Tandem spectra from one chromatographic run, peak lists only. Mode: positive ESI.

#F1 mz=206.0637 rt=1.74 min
big peaks:
206.0637
mid-size peaks:
136.0217
small peaks:
188.0706	188.1071

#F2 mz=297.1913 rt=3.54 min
big peaks:
89.0599	139.0757	167.0703	215.1071	231.1384	233.0805	233.1157	261.1138	279.1317	280.1180

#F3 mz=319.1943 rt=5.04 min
big peaks:
319.1973
mid-size peaks:
81.0702	95.0855	119.0857	175.1481	205.0980	213.1280	255.1385	273.1482	301.1453

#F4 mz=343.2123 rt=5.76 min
big peaks:
107.0856	109.0650	133.1013	145.1014	159.1174	187.1121	205.1225	233.1172	251.1265	308.1575

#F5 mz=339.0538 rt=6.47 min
big peaks:
93.0104	133.1012	159.1169	215.1433	257.1537	261.1125	261.1484	275.1644	303.1595	321.1701

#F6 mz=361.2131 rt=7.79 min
big peaks:
361.2089
mid-size peaks:
91.0544	107.0859	119.0857	265.1694	311.1750	326.1999	329.1858	343.1537	343.1970

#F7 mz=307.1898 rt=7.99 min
big peaks:
307.1886
mid-size peaks:
107.0858	109.1015	119.0856	133.1011	145.1013	159.1171	160.0397	271.1699	289.1800

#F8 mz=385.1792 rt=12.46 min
big peaks:
324.3265	385.1788

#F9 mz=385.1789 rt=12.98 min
big peaks:
324.3261	385.1785
small peaks:
153.8321

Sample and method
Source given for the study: environmental samples
Instrument: Q Exactive
Preparation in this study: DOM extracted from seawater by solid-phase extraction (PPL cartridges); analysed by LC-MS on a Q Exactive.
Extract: solid-phase extraction (PPL)
Setting: coral reef
Material: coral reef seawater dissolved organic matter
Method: Q Exactive LC-MS
Study: DOM - Curacao Coral Reef
Keywords: DOM, Coral Reef, Curacao, non-targted Metabolomics
